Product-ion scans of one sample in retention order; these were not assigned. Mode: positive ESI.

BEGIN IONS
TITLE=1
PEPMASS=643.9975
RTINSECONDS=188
270.1241 22
305.0482 22
346.9007 24
358.8205 18
368.9149 20
382.2336 20
418.6844 19
418.8251 21
421.0407 19
426.9524 20
432.9713 33
490.8599 26
492.7603 26
527.9728 28
537.0319 21
594.9902 21
602.0046 40
630.9787 19
637.9812 24
641.0026 100
641.4981 34
642.0152 25
END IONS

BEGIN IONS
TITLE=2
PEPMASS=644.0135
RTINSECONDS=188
132.9872 10
167.9400 9
192.0415 8
269.9308 6
281.9633 11
300.0209 7
353.9279 6
376.1951 7
428.9223 7
470.8445 6
513.0543 6
526.6428 9
528.9260 6
540.3601 6
541.0477 6
560.8079 9
562.0152 6
602.0287 23
603.0405 13
641.0015 43
642.0122 11
644.0047 100
END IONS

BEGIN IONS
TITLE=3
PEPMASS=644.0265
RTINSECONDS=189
180.9707 30
189.9617 21
226.9725 22
268.1140 24
268.9932 36
273.0188 19
299.1227 19
319.1967 21
327.0049 30
345.0348 19
378.8969 23
383.0703 40
393.9699 27
417.9767 25
419.9769 20
579.9034 25
580.0756 29
603.0305 33
609.2402 22
626.2269 20
641.0096 100
641.5042 64
END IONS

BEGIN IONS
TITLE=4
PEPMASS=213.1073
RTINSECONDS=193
119.0508 5
149.9406 13
165.9561 11
167.9545 8
184.1322 8
188.9840 7
213.1093 100
END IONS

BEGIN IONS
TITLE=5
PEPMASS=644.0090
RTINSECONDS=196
134.0458 4
193.0661 5
228.9744 4
291.0557 4
332.9434 4
351.9014 5
472.1429 5
482.8687 4
488.0135 4
488.9161 4
545.8790 4
582.0031 4
601.9087 4
602.0273 14
603.0314 6
614.8167 5
621.9694 4
622.0300 5
640.9993 25
641.3448 6
641.5154 10
644.0123 100
END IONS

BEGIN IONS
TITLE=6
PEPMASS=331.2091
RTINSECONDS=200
151.0929 2
157.0288 2
168.0156 4
197.1064 2
223.1227 2
235.1300 5
236.9303 2
237.0818 2
244.9270 3
247.0370 2
257.9414 2
265.1329 3
291.0312 2
305.0289 3
310.0961 2
326.8221 3
329.1960 21
329.3037 2
331.2098 100
END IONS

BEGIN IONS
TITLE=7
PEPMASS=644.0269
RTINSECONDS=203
120.9761 22
135.0074 42
209.9427 23
247.0842 23
247.9375 23
264.0146 24
308.9910 32
317.9941 23
345.7787 33
359.2537 29
367.2137 32
387.8881 25
435.9807 23
446.4964 31
508.3770 28
518.0121 28
568.3563 24
582.0031 23
602.0251 56
604.8527 50
640.9941 63
641.4984 100
END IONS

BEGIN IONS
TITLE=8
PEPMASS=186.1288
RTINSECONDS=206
75.0259 10
77.0046 7
107.0511 5
117.9785 11
127.0931 13
128.9549 10
144.9218 4
145.1035 16
163.0081 7
163.1160 100
163.9411 9
166.9783 6
181.1272 14
181.9466 6
END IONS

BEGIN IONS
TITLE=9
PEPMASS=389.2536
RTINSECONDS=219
115.9608 7
133.1012 10
136.0604 8
140.0742 12
173.0016 10
195.1463 10
220.9082 8
226.8737 7
226.8921 11
231.1049 12
243.9433 7
246.9174 9
257.0601 9
262.9091 9
306.6915 20
313.0891 7
325.9391 8
333.8561 9
336.2482 7
363.0215 8
369.2969 8
389.2528 100
END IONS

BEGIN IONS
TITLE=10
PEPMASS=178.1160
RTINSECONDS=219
91.0559 56
136.9589 100
142.9519 71
END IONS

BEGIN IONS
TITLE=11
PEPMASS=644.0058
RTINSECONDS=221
259.0371 5
268.9299 7
298.8896 8
392.0334 6
406.9058 9
451.8820 8
474.5177 15
479.9973 9
515.0730 8
518.0079 6
550.9388 11
557.9469 6
580.2167 9
582.0229 11
602.0145 16
604.2213 8
628.5156 7
641.0102 10
641.2661 12
641.4877 6
642.0107 12
644.0143 100
END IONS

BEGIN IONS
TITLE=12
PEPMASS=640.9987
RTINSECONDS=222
146.0890 69
188.9127 50
239.0949 40
250.9451 34
281.9178 34
293.0230 53
329.9720 47
345.1285 32
356.8667 35
435.9850 37
450.9140 35
468.9560 40
518.0121 39
523.1377 69
534.9757 44
583.9519 45
585.0596 45
586.4829 37
587.2491 44
597.9584 34
623.0164 35
640.9966 100
END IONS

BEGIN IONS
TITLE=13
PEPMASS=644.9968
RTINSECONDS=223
80.9484 41
188.9173 53
209.1476 31
218.9725 44
232.8288 56
259.0450 49
307.9197 44
371.0304 51
380.0020 44
425.7431 31
442.9149 37
499.1626 34
504.9935 39
583.7362 34
603.0402 41
606.8519 31
609.8062 29
613.0862 34
622.0156 63
637.8051 37
642.0254 42
644.9924 100
END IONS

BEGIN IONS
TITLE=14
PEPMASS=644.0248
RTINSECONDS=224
111.1134 48
244.9879 48
273.1777 58
287.9861 50
314.0721 69
354.9349 54
368.9004 44
373.9410 50
375.2664 100
391.9606 52
393.9556 65
428.9248 77
485.0023 52
486.8773 54
551.1647 46
564.9632 73
604.0023 48
623.2429 46
640.9417 60
640.9975 46
641.5126 48
642.0275 85
END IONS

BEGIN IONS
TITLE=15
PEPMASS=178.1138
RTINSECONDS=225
119.0484 100
120.0547 56
161.0782 15
167.0252 17
172.9507 25
END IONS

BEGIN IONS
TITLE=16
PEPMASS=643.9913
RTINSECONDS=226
250.9725 31
267.0379 37
299.0434 27
307.9459 33
357.8079 29
379.7827 39
397.1712 37
426.0566 28
427.2010 32
427.9682 32
507.0815 29
520.0156 45
520.7759 33
521.9868 32
547.3831 27
549.9432 43
578.8248 29
588.4156 41
595.3868 31
631.0059 39
641.0086 100
641.4936 60
END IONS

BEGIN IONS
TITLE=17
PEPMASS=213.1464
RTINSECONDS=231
105.9952 10
125.9860 8
131.9296 6
156.9781 6
188.9163 7
189.0072 7
194.1057 7
195.1242 10
205.9267 6
213.1451 100
END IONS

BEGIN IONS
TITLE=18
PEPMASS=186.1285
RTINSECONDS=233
75.0258 15
89.0427 10
107.0494 5
113.9643 6
121.0677 6
127.0948 23
129.0462 7
140.9532 5
141.9549 6
145.1035 28
145.8231 4
146.1060 7
158.0224 4
163.1165 100
163.9419 9
164.1148 4
164.9058 8
179.9775 6
181.1260 23
181.9472 4
182.1240 5
186.1289 15
END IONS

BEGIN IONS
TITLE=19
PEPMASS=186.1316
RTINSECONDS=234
75.0240 11
77.0051 5
95.0144 9
107.0513 5
113.9697 7
125.0615 4
127.0952 12
133.1012 4
145.1062 29
145.9550 4
146.1083 6
149.0224 9
155.9758 3
163.1153 100
167.1083 5
181.1257 18
181.9508 4
182.1219 9
186.1295 24
END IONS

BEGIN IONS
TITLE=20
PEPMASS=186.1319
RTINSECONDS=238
111.0593 11
127.0936 6
128.9457 11
136.0791 9
145.0871 12
145.1043 49
159.9711 8
161.9675 8
162.9169 5
163.1144 100
164.1311 10
165.1146 5
167.0675 7
171.9034 7
181.1272 50
181.9457 5
186.1293 33
END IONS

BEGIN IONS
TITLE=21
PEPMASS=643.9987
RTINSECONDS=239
155.0401 63
192.9292 80
199.1471 100
214.9070 69
224.9399 66
228.0179 74
242.9237 60
259.9041 60
297.0055 83
323.9811 60
331.0976 66
401.0231 63
444.8398 97
493.1129 77
517.1708 83
545.7498 63
570.7510 60
600.9507 57
624.9658 51
637.3811 86
641.0146 51
641.5036 54
END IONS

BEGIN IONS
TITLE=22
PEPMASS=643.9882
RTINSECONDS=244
80.9498 61
112.9927 43
210.9349 59
222.9442 41
243.0433 37
247.1905 41
259.0064 52
259.9070 76
403.0952 50
465.0405 70
519.0126 50
539.9391 41
552.4732 46
552.9752 54
562.9858 56
565.2858 54
567.0295 44
595.9088 43
602.0070 52
604.0628 56
623.8337 44
641.0267 100
END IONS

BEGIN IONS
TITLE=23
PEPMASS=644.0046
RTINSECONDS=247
224.8769 7
227.0452 6
237.1417 14
250.0436 6
268.8260 8
278.9717 5
290.9877 7
329.0214 6
385.9952 7
424.9970 7
456.9779 5
477.9803 8
518.8577 5
568.0858 7
584.9985 8
615.5673 7
625.0100 9
635.3428 7
640.9074 10
641.0086 6
642.0092 6
644.0111 100
END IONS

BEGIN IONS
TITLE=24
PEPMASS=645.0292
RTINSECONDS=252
133.0849 65
133.9396 100
144.0393 77
176.9926 42
177.1228 56
245.1019 50
266.9983 65
317.1902 60
349.0113 46
368.0547 52
374.9612 60
494.7772 42
495.9862 60
511.3265 48
557.9717 44
562.0021 50
586.9040 65
587.8604 77
603.0101 54
618.8959 40
642.8815 50
643.4283 73
END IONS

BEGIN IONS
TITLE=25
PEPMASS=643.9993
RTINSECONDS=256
152.8884 65
185.9787 51
235.1037 69
261.1697 53
290.0039 37
332.9439 41
359.0227 41
385.9991 43
399.2038 43
408.9612 39
522.9747 33
539.6736 98
540.8606 35
547.8813 100
579.0311 37
579.9561 49
599.0580 59
602.0417 51
603.0139 84
622.0246 45
622.5435 49
631.7927 35
END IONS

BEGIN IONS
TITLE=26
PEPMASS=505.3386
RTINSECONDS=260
117.9971 5
128.9590 7
140.9604 6
159.9836 6
201.9851 8
217.0418 6
229.1280 8
240.9108 7
247.0390 6
293.9115 8
360.8498 9
369.1884 7
370.1006 14
399.0890 12
406.7948 5
427.2213 6
438.0406 5
443.9932 6
462.8922 6
490.4561 8
503.1710 5
505.3358 100
END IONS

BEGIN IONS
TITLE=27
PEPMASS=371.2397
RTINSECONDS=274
161.1302 9
182.0711 6
188.9622 11
203.0203 5
207.0061 5
207.1022 8
229.1378 10
246.9189 5
251.9231 7
319.1484 7
323.1840 5
331.9358 8
337.2179 7
339.0065 12
342.1556 7
348.0031 10
348.3654 13
349.0047 13
349.9532 7
359.2601 9
360.0095 9
371.2410 100
END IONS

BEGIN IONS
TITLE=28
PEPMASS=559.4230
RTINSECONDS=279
117.0921 100
136.9312 38
177.1405 43
208.0224 68
213.1191 47
239.8891 34
250.9050 55
252.0146 34
253.1371 34
291.2097 66
320.0044 36
323.0042 49
339.0135 40
351.2149 60
365.0546 45
397.1589 41
408.1004 38
484.9375 55
515.1844 60
541.3885 55
544.4141 64
545.2548 38
END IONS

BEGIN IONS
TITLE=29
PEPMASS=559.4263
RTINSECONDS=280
99.0815 12
101.0935 23
117.0913 100
129.9235 11
175.1315 39
176.1010 11
233.1743 15
234.1729 12
253.1459 14
263.0188 17
291.2107 24
309.1929 14
312.9376 16
349.2482 12
367.2767 18
446.8750 20
477.0789 11
480.8973 11
494.9951 12
523.0072 14
541.3935 82
559.4225 30
END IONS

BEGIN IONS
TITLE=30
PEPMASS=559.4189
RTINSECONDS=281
92.8752 12
99.9885 15
117.0909 79
118.0972 20
175.1334 38
176.1320 19
177.1132 21
183.1021 10
209.0242 15
233.1754 55
289.1328 20
291.2184 23
300.8528 11
363.9731 21
427.3296 18
541.3903 100
543.3896 20
548.5074 10
END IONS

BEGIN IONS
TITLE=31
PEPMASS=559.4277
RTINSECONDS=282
117.0911 88
175.1316 70
233.1767 53
233.8855 26
251.1828 14
273.1162 18
291.2101 33
309.1493 18
319.9923 23
345.2909 18
370.1848 16
418.8638 17
455.1160 20
468.9008 26
478.0994 30
483.3573 15
494.8364 15
498.0113 16
538.0167 15
541.3981 100
542.3987 42
543.4102 25
END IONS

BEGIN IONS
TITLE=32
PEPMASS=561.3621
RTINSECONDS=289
117.0891 9
175.1359 8
229.1343 6
313.2104 6
339.2610 5
387.2436 9
496.5698 6
499.1285 5
542.3731 6
542.5284 7
542.8242 5
558.0876 5
559.1229 5
559.2426 7
561.3621 100
END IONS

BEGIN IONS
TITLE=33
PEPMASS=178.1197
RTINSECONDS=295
91.0524 5
118.9232 6
119.0516 12
140.9685 6
168.0138 8
178.1236 100
END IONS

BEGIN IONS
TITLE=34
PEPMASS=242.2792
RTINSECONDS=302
77.0039 6
188.1233 10
228.5009 9
242.2825 100
END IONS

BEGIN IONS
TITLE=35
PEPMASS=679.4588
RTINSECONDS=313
125.0216 10
178.9589 6
250.1499 9
323.1187 8
397.1065 5
447.0056 7
458.8987 9
482.9883 7
572.3529 5
573.9849 6
575.8170 7
581.0200 5
623.9224 5
635.3569 6
657.0474 7
659.4905 8
677.2898 5
679.4634 100
END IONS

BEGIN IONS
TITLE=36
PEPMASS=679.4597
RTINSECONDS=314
101.1079 4
247.0546 3
287.8724 7
319.1488 5
360.9667 4
371.1717 3
398.2353 5
430.1776 4
470.8881 3
482.3323 5
550.9955 3
603.6547 4
606.9874 3
607.7833 4
622.0171 4
622.9572 3
637.0322 4
638.8683 5
643.2350 3
677.0681 4
677.9378 3
679.4634 100
END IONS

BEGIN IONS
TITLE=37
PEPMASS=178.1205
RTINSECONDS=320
119.0482 34
153.9839 8
155.9713 10
178.1227 100
END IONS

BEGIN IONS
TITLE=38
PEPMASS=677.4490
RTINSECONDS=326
80.9433 7
115.9652 7
160.0334 13
184.9529 6
359.2187 8
360.1549 10
369.1184 6
408.1507 7
431.2279 7
445.7968 7
449.2634 7
545.0164 6
574.9634 10
605.1771 7
610.9895 8
618.9889 6
622.0128 11
638.3387 8
640.9525 6
674.5213 17
675.1154 12
677.4460 100
END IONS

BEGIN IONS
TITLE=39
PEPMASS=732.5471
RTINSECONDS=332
117.0920 79
232.1545 26
287.0105 16
295.1950 32
348.1471 22
393.9894 23
408.2907 16
496.1734 16
533.7052 31
540.0092 19
552.7291 25
555.0042 28
575.0823 40
621.2133 25
625.0415 24
642.7944 21
644.3580 20
664.0156 14
711.9986 23
715.5096 16
730.8040 14
732.5522 100
END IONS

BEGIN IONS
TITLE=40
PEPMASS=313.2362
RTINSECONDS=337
81.0339 8
85.1011 10
125.0944 9
131.0874 6
137.1377 8
158.9267 7
161.1344 10
239.1898 7
251.2383 7
256.0407 7
267.2377 18
268.2304 8
271.1515 7
295.1237 8
297.2422 6
299.0584 5
313.2337 100
END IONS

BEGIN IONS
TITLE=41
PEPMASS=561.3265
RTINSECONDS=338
81.0709 10
87.0426 9
177.0231 12
232.8759 6
272.8297 6
275.2008 9
283.9116 8
309.2375 7
326.0009 7
340.1215 10
353.1447 6
388.9840 8
427.1296 6
515.3176 12
515.5298 5
561.3290 100
END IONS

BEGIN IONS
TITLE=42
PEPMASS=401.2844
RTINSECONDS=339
117.9536 5
132.0861 8
133.9703 13
147.1152 6
183.9449 5
185.0218 6
186.0671 5
307.9563 5
314.9769 8
323.2442 6
345.9846 6
346.9975 7
355.9987 9
356.9901 22
367.9726 6
368.4449 8
376.9986 12
378.0034 17
380.9622 7
381.1338 8
399.2546 13
401.2859 100
END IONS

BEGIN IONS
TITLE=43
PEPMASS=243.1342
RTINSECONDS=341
83.0853 59
113.1302 83
150.0147 100
196.1086 52
201.2033 86
213.9764 50
241.2876 57
END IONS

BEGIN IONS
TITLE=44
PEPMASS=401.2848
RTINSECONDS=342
115.9580 32
133.9688 9
151.9816 12
196.0947 10
215.0544 12
247.9289 8
265.9359 7
272.9128 12
275.0888 11
279.8570 8
295.9774 10
312.2104 13
315.9825 10
343.0473 8
343.2182 9
346.1616 7
346.9542 8
356.9819 13
357.9712 9
367.0014 12
367.9973 14
401.2864 100
END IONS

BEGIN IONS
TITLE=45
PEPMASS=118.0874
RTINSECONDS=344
91.0537 11
104.9371 4
118.0860 100
END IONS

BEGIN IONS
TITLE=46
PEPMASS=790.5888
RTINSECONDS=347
117.0915 33
118.0947 27
131.0653 21
133.9802 39
141.9699 20
154.1242 38
175.1318 39
214.9789 19
233.1691 21
258.0777 21
267.1779 25
391.9552 15
417.1510 15
460.2030 17
597.1301 19
713.4617 21
716.3488 18
729.0422 18
770.6578 28
773.5699 30
775.5819 19
790.5901 100
END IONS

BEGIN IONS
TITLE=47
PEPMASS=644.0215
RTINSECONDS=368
164.9252 7
201.1606 10
219.0142 9
235.1211 11
385.8082 8
389.2254 6
390.9156 7
409.9771 12
540.6187 9
543.1442 9
619.0038 8
627.4286 6
642.4595 5
644.0121 100
END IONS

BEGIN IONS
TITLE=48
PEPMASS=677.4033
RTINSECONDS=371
83.0471 7
87.0437 6
133.0826 11
203.1353 9
217.1374 9
245.0300 7
273.1454 6
338.2335 8
351.2710 6
365.1831 7
437.2127 8
509.2877 11
573.3546 8
588.6866 8
614.9107 8
615.9397 6
631.3943 10
644.8813 7
649.7464 6
674.4894 18
675.4118 6
677.4042 100
END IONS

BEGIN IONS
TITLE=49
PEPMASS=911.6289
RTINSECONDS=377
81.0325 8
105.0505 6
161.0077 7
175.1375 20
208.8718 7
219.1367 6
234.1799 6
278.0165 6
286.1697 7
326.0126 6
371.2409 7
373.1298 6
378.4367 6
454.0418 12
507.4811 6
515.1673 6
550.8080 6
701.4235 12
908.4372 6
908.6720 7
909.5392 9
911.6282 100
END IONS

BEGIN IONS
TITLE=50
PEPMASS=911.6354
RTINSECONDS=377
125.0215 64
176.1335 64
290.9513 57
300.9755 62
314.2721 55
334.1537 64
337.1228 52
479.0087 62
505.1255 57
533.0154 57
580.2551 62
583.6638 62
603.0190 55
668.1206 62
684.9955 48
753.0854 60
786.3341 48
801.4819 50
905.0461 52
907.6880 100
908.5963 57
908.7993 57
END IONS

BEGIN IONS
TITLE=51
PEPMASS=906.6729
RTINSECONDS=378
80.9480 37
291.2178 34
341.0580 56
372.1933 37
414.9526 29
520.3459 37
523.3766 31
705.9681 39
799.0698 42
821.9668 49
841.0538 31
868.5092 32
869.1930 54
903.5583 32
904.5529 34
906.6685 100
END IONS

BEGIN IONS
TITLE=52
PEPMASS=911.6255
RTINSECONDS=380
89.0601 8
117.0864 5
156.9097 5
173.1385 9
234.1800 5
238.9388 5
273.1722 5
358.2509 8
397.1725 5
569.0251 9
579.8392 7
594.9784 6
665.4182 5
811.9579 4
813.0858 6
845.9762 5
880.8391 6
891.6547 5
907.6843 12
908.1656 9
909.6854 5
911.6293 100
END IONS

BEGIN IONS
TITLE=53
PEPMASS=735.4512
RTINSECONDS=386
125.0214 12
152.9723 9
262.1762 8
286.8575 6
357.1828 7
368.1987 8
409.0124 8
454.7249 7
458.2809 8
479.9325 6
591.5245 6
631.4053 6
647.9936 8
689.3719 6
690.4550 7
691.4557 8
721.4617 12
730.5557 9
731.5929 17
732.5120 17
733.4185 7
735.4446 100
END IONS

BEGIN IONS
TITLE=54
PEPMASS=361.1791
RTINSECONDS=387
81.0703 6
123.1104 7
128.9771 5
139.0087 7
149.1660 6
160.0728 8
226.9521 9
229.0565 7
278.8911 6
299.0805 10
324.0948 6
342.1708 7
345.2358 5
359.2643 7
361.1809 100
END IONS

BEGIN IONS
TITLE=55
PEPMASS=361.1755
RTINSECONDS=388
99.9874 10
132.0186 7
155.0702 9
169.9769 7
184.8914 8
205.0951 7
211.0598 8
243.1322 6
259.1788 7
261.8169 7
301.1112 8
301.2129 12
359.1255 5
359.2516 6
361.1766 100
END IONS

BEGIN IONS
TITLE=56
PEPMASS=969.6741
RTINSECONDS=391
122.0571 7
175.1297 6
184.9252 8
331.0060 7
351.9884 7
372.2113 5
409.9699 12
452.0179 5
595.0778 8
603.9929 8
642.0644 8
652.1732 13
666.0035 5
833.0268 7
916.4865 8
952.4646 7
965.7281 6
967.3269 7
969.6703 100
END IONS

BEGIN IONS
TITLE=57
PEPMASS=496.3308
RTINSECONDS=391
104.1047 9
140.0288 6
140.9613 9
152.0419 6
241.1044 7
245.1463 9
246.9000 10
267.0631 8
313.2021 9
329.1889 7
361.1772 8
374.1024 10
416.1263 10
441.2480 7
446.2477 11
453.1621 9
454.0174 14
458.0790 9
476.8318 6
493.2612 12
496.3300 100
END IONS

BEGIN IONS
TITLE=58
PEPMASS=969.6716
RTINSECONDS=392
118.0941 5
140.0671 8
233.1729 4
332.8350 5
395.3456 6
448.2726 5
556.6989 8
796.5480 6
882.0128 6
907.9620 5
912.3079 5
965.7180 9
966.6078 5
966.7155 11
969.6686 100
END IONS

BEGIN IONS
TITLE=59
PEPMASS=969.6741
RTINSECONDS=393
109.1016 8
117.0893 10
190.9897 7
249.1318 10
272.2016 12
324.8036 7
382.8477 5
388.0906 8
398.7731 6
446.2772 7
533.0391 11
579.8177 6
626.3335 6
631.9337 10
734.9308 9
812.9549 7
848.9747 6
855.8644 6
877.0244 7
965.7127 14
967.4464 8
969.6742 100
END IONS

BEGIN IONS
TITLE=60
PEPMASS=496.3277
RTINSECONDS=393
117.0941 7
186.1258 30
215.1536 12
217.1116 6
242.2648 6
245.0762 9
253.0517 7
273.2403 5
308.7691 9
332.1876 7
377.2425 9
414.3032 5
435.2648 6
457.9942 5
486.3344 5
492.8424 5
493.8622 8
494.2853 9
496.3315 100
END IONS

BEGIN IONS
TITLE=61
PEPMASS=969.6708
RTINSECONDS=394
156.8602 8
251.0954 16
331.9703 7
369.2387 6
395.8256 7
398.1827 6
431.0540 11
535.0369 6
667.2706 7
757.4608 7
803.4709 9
817.8848 9
881.4377 6
943.9080 8
965.6396 7
965.7089 14
966.7307 14
967.4379 5
969.6700 100
END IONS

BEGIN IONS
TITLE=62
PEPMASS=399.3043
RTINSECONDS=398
118.1344 5
137.1272 6
155.0444 9
165.0934 12
199.0695 11
242.1436 9
307.2486 7
335.9895 9
353.2446 7
376.9887 15
380.3155 6
381.2931 6
397.2971 5
399.3047 100
END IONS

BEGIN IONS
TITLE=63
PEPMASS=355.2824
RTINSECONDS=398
97.1005 8
103.0557 6
113.0271 6
117.0726 12
119.0686 5
153.1617 7
164.1579 5
175.1540 6
175.9731 8
178.1100 4
230.1171 11
295.2834 8
296.2780 7
313.2938 4
325.9348 8
328.7829 6
331.3007 32
332.3077 9
333.3049 7
337.2799 5
353.2819 4
355.2796 100
END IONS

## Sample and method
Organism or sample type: Homo sapiens
MS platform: maXis impact HD
Preparation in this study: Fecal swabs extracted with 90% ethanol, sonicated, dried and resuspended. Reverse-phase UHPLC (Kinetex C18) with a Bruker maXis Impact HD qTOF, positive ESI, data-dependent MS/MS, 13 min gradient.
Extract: 90% ethanol-water
Material: stool (fecal swab)
Method: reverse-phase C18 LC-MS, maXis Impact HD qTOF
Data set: American Gut Phase 1 - Metabolomics
Repository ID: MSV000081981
